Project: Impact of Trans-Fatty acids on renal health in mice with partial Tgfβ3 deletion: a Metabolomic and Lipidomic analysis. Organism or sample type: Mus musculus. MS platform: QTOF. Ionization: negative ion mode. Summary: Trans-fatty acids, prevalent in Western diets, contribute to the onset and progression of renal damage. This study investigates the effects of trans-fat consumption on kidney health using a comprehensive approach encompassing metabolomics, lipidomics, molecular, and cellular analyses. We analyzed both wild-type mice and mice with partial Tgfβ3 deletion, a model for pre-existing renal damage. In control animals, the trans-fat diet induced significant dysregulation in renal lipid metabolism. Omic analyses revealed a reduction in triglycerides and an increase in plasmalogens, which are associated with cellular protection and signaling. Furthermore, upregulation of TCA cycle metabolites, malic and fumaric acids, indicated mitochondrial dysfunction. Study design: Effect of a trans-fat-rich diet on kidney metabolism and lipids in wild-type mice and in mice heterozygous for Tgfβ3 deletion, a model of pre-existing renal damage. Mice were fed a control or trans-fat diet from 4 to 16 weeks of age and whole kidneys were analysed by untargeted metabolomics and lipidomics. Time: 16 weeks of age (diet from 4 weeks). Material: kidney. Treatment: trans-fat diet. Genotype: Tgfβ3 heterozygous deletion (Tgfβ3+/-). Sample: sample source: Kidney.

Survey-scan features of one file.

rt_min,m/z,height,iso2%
31.11,114.949,1.0e3,-
31.11,422.971,8.3e2,-
31.12,255.010,1.3e3,-
31.12,293.987,1.2e3,-
31.12,165.979,1.0e3,-
31.12,224.996,8.5e2,-
31.14,163.926,1.2e3,-
31.14,295.988,8.5e2,-
31.16,204.956,1.4e3,-
31.16,318.980,1.0e3,-
31.16,227.968,1.0e3,-
31.16,139.891,9.8e2,-
31.16,336.873,8.3e2,-
31.17,459.001,9.2e2,-
31.19,375.951,2.1e3,-
31.19,218.869,1.8e3,-
31.19,1065.993,8.9e2,-
31.21,338.874,2.9e3,-
31.22,303.883,9.2e2,-
31.22,104.959,8.4e2,-
31.24,130.888,1.2e3,-
31.24,213.915,1.1e3,-
31.24,119.931,1.0e3,-
31.24,522.966,9.3e2,-
31.27,324.886,1.2e3,-
31.27,163.978,1.1e3,-
31.27,179.903,8.8e2,-
31.29,178.992,1.0e3,-
31.29,263.872,1.0e3,-
31.29,165.939,9.8e2,-
31.29,424.911,9.1e2,-
31.31,94.981,1.2e3,-
31.31,221.025,9.6e2,-
31.31,340.204,9.2e2,-
31.31,372.974,8.8e2,-
31.32,135.911,2.1e3,-
31.32,123.005,1.4e3,-
31.32,178.953,1.4e3,-
31.32,188.948,1.3e3,-
31.32,306.917,1.2e3,-
31.32,178.977,1.1e3,-
31.32,473.284,9.6e2,-
31.32,305.916,8.3e2,-
31.34,93.035,1.1e3,-
31.34,219.966,1.0e3,-
31.34,268.895,9.6e2,-
31.34,306.859,9.5e2,-
31.36,160.842,2.0e3,-
31.37,148.955,1.8e3,-
31.37,104.957,9.6e2,-
31.37,1024.932,9.1e2,-
31.37,150.961,8.9e2,-
31.37,678.962,8.7e2,-
31.41,988.929,2.4e3,-
31.41,219.950,1.1e3,-
31.41,308.978,9.3e2,-
31.41,421.841,8.3e2,-
31.42,1038.926,1.9e3,-
31.42,105.014,1.0e3,-
31.42,207.920,9.3e2,-
31.42,233.945,9.3e2,-
31.42,233.929,8.5e2,-
31.42,117.936,8.5e2,-
31.44,116.986,1.5e3,-
31.44,137.899,1.2e3,-
31.44,296.990,1.2e3,-
31.44,147.011,1.0e3,-
31.46,151.895,1.0e3,-
31.46,371.901,9.8e2,-
31.46,304.983,8.7e2,-
31.46,462.972,8.4e2,-
31.46,666.834,8.3e2,-
31.47,704.976,9.0e2,-
31.47,250.145,9.0e2,-
31.47,118.943,8.5e2,-
31.47,335.861,8.4e2,-
31.49,94.919,1.3e3,-
31.49,163.978,1.1e3,-
31.49,217.952,9.0e2,-
31.51,180.900,2.1e3,-
31.51,154.991,1.4e3,-
31.51,122.932,1.4e3,-
31.51,229.916,9.8e2,-
31.51,152.899,9.5e2,-
31.52,322.889,1.3e3,-
31.52,297.901,9.5e2,-
31.52,114.949,8.6e2,-
31.52,356.923,8.5e2,-
31.54,179.903,1.0e3,-
31.56,129.937,1.2e3,-
31.56,95.953,1.0e3,-
31.57,430.926,8.4e2,-
31.59,266.151,1.0e3,-
31.59,576.974,9.2e2,-
31.61,256.894,1.2e3,-
31.61,152.979,1.1e3,-
31.61,324.885,9.4e2,-
31.62,263.869,9.6e2,-
31.62,1024.943,9.5e2,-
31.64,806.976,1.2e3,-
31.64,188.933,1.1e3,-
31.66,225.898,1.1e3,-
31.66,294.887,9.2e2,-
31.66,459.000,8.7e2,-
31.67,574.970,9.5e2,-
31.69,422.971,9.8e2,-
31.69,308.909,9.5e2,-
31.69,336.876,8.8e2,-
31.69,455.864,8.5e2,-
31.69,578.967,8.3e2,-
31.71,213.916,9.6e2,-
31.71,182.899,9.1e2,-
31.72,365.889,1.2e3,-
31.72,322.893,1.1e3,-
31.72,728.809,8.5e2,-
31.72,1065.992,8.4e2,-
31.72,236.946,8.4e2,-
31.74,521.991,8.9e2,-
31.74,304.984,8.9e2,-
31.76,269.131,1.0e3,-
31.76,324.891,9.2e2,-
31.79,219.965,9.1e2,-
31.81,180.900,1.9e3,-
31.81,143.936,1.1e3,-
31.81,290.938,9.3e2,-
31.82,1012.928,8.8e2,-
31.86,388.878,1.1e3,-
31.86,96.939,8.6e2,-
31.87,854.968,1.1e3,-
31.89,207.920,8.5e2,-
31.91,236.929,9.6e2,-
31.92,160.977,2.3e3,-
31.92,188.944,1.3e3,-
31.94,131.996,9.2e2,-
31.97,981.939,8.5e2,-
31.97,432.183,8.3e2,-
31.99,388.874,9.1e2,-
32.02,294.986,1.1e3,-
32.02,802.817,9.3e2,-
32.04,219.951,1.1e3,-
32.07,507.875,9.9e2,-
32.09,439.889,1.3e3,-
32.11,344.979,1.1e3,-
32.11,233.944,8.8e2,-
32.12,160.985,2.3e3,-
32.12,566.903,8.9e2,-
32.12,94.920,8.9e2,-
32.14,371.901,1.0e3,-
32.14,229.916,1.0e3,-
32.14,113.989,8.7e2,-
32.17,656.883,2.9e3,-
32.17,718.853,1.3e3,-
32.17,157.010,1.2e3,-
32.17,165.041,1.1e3,-
32.17,233.930,1.1e3,-
32.17,462.974,9.5e2,-
32.21,294.983,9.2e2,-
32.21,254.925,9.0e2,-
32.21,324.888,8.7e2,-
32.22,711.836,9.9e2,-
32.24,792.857,1.7e3,-
32.24,196.921,1.5e3,-
32.24,119.931,8.8e2,-
32.24,1024.946,8.7e2,-
32.26,860.844,1.3e3,-
32.26,250.145,1.2e3,-
32.26,191.931,1.1e3,-
32.26,643.849,9.5e2,-
32.27,194.924,2.7e3,-
32.27,89.025,1.0e3,-
32.27,602.849,9.9e2,-
32.29,160.977,2.0e3,-
32.29,786.840,1.0e3,-
32.31,148.918,1.5e3,-
32.31,870.800,8.8e2,-
32.32,724.870,2.4e3,-
32.32,802.813,1.2e3,-
32.32,534.861,1.0e3,-
32.32,222.952,9.5e2,-
32.32,376.926,8.8e2,-
32.34,666.840,2.0e3,-
32.34,598.853,1.8e3,-
32.34,575.861,9.5e2,-
32.36,262.912,9.7e2,-
32.36,670.836,8.8e2,-
32.37,734.826,1.5e3,-
32.37,464.879,1.3e3,-
32.37,395.897,8.5e2,-
32.37,97.005,8.5e2,-
32.39,330.898,1.7e3,-
32.39,668.839,1.1e3,-
32.39,103.950,8.3e2,-
32.41,460.984,1.1e3,-
32.42,396.891,3.0e3,-
32.42,161.894,2.3e3,-
32.42,139.892,1.5e3,-
32.42,324.882,1.0e3,-
32.42,61.989,8.7e2,-
32.46,665.841,1.1e3,-
32.46,736.826,1.0e3,-
32.47,398.886,2.0e3,-
32.47,461.881,1.3e3,-
32.47,430.928,8.6e2,-
32.49,338.867,1.2e3,-
32.49,532.866,9.7e2,-
32.49,185.926,8.3e2,-
32.51,192.929,2.8e3,-
32.51,260.917,1.4e3,-
32.51,610.975,1.3e3,-
32.51,600.853,1.1e3,-
32.51,466.875,1.0e3,-
32.51,733.828,8.5e2,-
32.51,608.809,8.4e2,-
32.52,340.856,1.0e3,-
32.52,597.855,9.3e2,-
32.52,529.868,8.9e2,-
32.54,638.967,8.7e2,-
32.57,806.977,1.2e3,-
32.57,270.980,1.0e3,-
32.57,274.864,8.6e2,-
32.59,742.954,1.4e3,-
32.59,188.942,1.4e3,-
32.61,675.799,9.5e2,-
32.61,539.825,9.4e2,-
32.61,324.990,8.4e2,-
32.62,191.934,1.4e3,-
32.62,592.836,1.1e3,-
32.62,173.909,1.1e3,-
32.62,1163.713,8.5e2,-
32.64,57.962,3.0e3,-
32.64,130.943,2.3e3,-
32.64,154.992,2.1e3,-
32.64,144.959,1.9e3,-
32.64,471.837,1.5e3,-
32.64,474.979,1.3e3,-
32.64,178.911,8.4e2,-
32.66,203.941,1.9e3,-
32.66,200.940,1.6e3,-
32.66,560.978,1.3e3,-
32.66,1194.922,1.1e3,-
32.66,374.987,1.1e3,-
32.66,114.949,1.1e3,-
32.66,337.863,9.7e2,-
32.67,198.941,2.9e3,-
32.67,143.898,2.7e3,-
32.67,241.052,1.9e3,-
32.67,174.998,1.8e3,-
32.67,188.945,1.5e3,-
32.67,224.997,1.4e3,-
32.67,147.045,1.4e3,-
32.67,137.024,1.4e3,-
32.67,424.984,1.3e3,-
32.67,149.024,1.1e3,-
32.67,660.972,1.1e3,-
32.67,147.893,9.5e2,-
32.67,331.098,9.4e2,-
32.67,842.948,9.2e2,-
32.67,539.896,9.1e2,-
32.67,276.961,8.8e2,-
32.67,271.869,8.6e2,-
32.69,135.045,3.0e3,-
32.69,176.909,1.9e3,-
32.69,206.942,1.8e3,-
32.69,174.908,1.6e3,-
32.69,254.986,1.6e3,-
32.69,212.048,1.5e3,-
32.69,128.933,1.4e3,-
32.69,510.981,1.4e3,-
32.69,255.066,1.4e3,-
32.69,304.983,1.3e3,-
32.69,108.022,1.3e3,-
32.69,203.973,1.1e3,-
32.69,375.125,1.0e3,-
32.69,274.993,1.0e3,-
32.69,626.970,9.8e2,-
32.69,354.980,9.4e2,-
32.69,211.039,9.3e2,-
32.69,310.993,9.0e2,-
32.69,109.029,8.9e2,-
32.71,303.912,2.9e3,-
32.71,160.989,2.9e3,-
32.71,164.895,2.4e3,-
32.71,322.888,2.2e3,-
32.71,145.895,2.0e3,-
32.71,311.084,1.9e3,-
32.71,70.999,1.9e3,-
32.71,334.866,1.8e3,-
32.71,456.862,1.8e3,-
32.71,306.912,1.6e3,-
32.71,104.996,1.6e3,-
32.71,272.959,1.6e3,-
32.71,524.849,1.3e3,-
32.71,147.940,1.3e3,-
32.71,94.917,1.2e3,-
32.71,358.986,1.2e3,-
32.71,324.886,1.1e3,-
32.71,576.973,1.0e3,-
32.71,523.852,1.0e3,-
32.71,403.985,9.4e2,-
32.71,591.837,9.1e2,-
32.72,440.888,3.0e3,-
32.72,508.875,2.7e3,-
32.72,390.005,2.7e3,-
32.72,86.977,2.1e3,-
32.72,178.952,2.0e3,-
32.72,278.913,2.0e3,-
32.72,379.978,1.8e3,-
32.72,388.874,1.7e3,-
32.72,387.877,1.7e3,-
32.72,576.861,1.7e3,-
32.72,308.907,1.6e3,-
32.72,570.845,1.4e3,-
32.72,356.923,1.3e3,-
32.72,605.160,1.3e3,-
32.72,424.910,1.2e3,-
32.72,455.864,1.2e3,-
32.72,294.887,1.1e3,-
32.72,606.163,8.7e2,-
32.72,143.937,8.5e2,-
32.74,788.944,2.5e3,-
32.74,126.881,2.4e3,-
32.74,148.956,2.3e3,-
32.74,126.936,1.8e3,-
32.74,1038.927,1.7e3,-
32.74,318.086,1.5e3,-
32.74,149.004,1.5e3,-
32.74,644.849,1.4e3,-
32.74,790.956,1.4e3,-
32.74,524.041,1.4e3,-
32.74,122.932,1.3e3,-
32.74,129.945,1.2e3,-
32.74,166.924,1.2e3,-
32.74,538.965,1.1e3,-
32.74,123.005,1.0e3,-
32.74,740.963,8.5e2,-
32.74,406.862,8.4e2,-
32.76,393.115,2.4e3,-
32.76,738.947,2.0e3,-
32.76,307.856,1.9e3,-
32.76,988.931,1.8e3,-
32.76,206.974,1.6e3,-
32.76,423.125,1.5e3,-
32.76,543.146,1.5e3,-
32.76,268.983,1.4e3,-
32.76,514.012,1.1e3,-
32.76,297.153,1.1e3,-
32.76,462.977,1.0e3,-
32.76,1088.924,9.7e2,-
32.77,466.036,2.0e3,-
32.77,206.973,1.9e3,-
32.77,456.007,1.9e3,-
32.77,174.998,1.4e3,-
32.77,638.957,1.4e3,-
32.77,1065.990,1.4e3,-
32.77,165.979,1.4e3,-
32.77,217.861,1.3e3,-
32.77,740.960,1.2e3,-
32.77,275.903,1.1e3,-
32.77,318.979,1.1e3,-
32.77,662.090,9.3e2,-
32.77,128.997,8.9e2,-
32.77,306.860,8.3e2,-
32.79,164.928,3.0e3,-
32.79,888.937,2.8e3,-
32.79,838.941,2.3e3,-
32.79,170.988,2.0e3,-
32.79,128.878,2.0e3,-
32.79,116.929,1.2e3,-
32.79,458.002,1.1e3,-
32.79,704.976,1.1e3,-
32.79,170.871,9.4e2,-
32.79,690.964,9.2e2,-
32.79,137.908,8.8e2,-
32.79,160.842,8.8e2,-
32.79,696.967,8.8e2,-
32.81,383.982,2.4e3,-
32.81,938.933,2.2e3,-
32.81,688.954,1.6e3,-
32.81,338.874,1.5e3,-
32.81,562.966,1.5e3,-
32.81,420.841,1.5e3,-
32.81,120.990,1.3e3,-
32.81,306.919,1.2e3,-
32.81,588.961,1.1e3,-
32.81,186.981,1.1e3,-
32.81,129.936,1.1e3,-
32.81,94.981,1.1e3,-
32.81,678.961,1.0e3,-
32.81,182.897,9.6e2,-
32.81,262.860,9.2e2,-
32.81,337.205,8.6e2,-
32.81,338.988,8.6e2,-
32.82,135.902,2.2e3,-
32.82,309.964,1.6e3,-
32.82,990.943,1.3e3,-
32.82,1040.938,1.2e3,-
32.82,178.994,1.1e3,-
32.82,654.979,1.1e3,-
32.82,640.966,1.0e3,-
32.82,1090.937,9.7e2,-
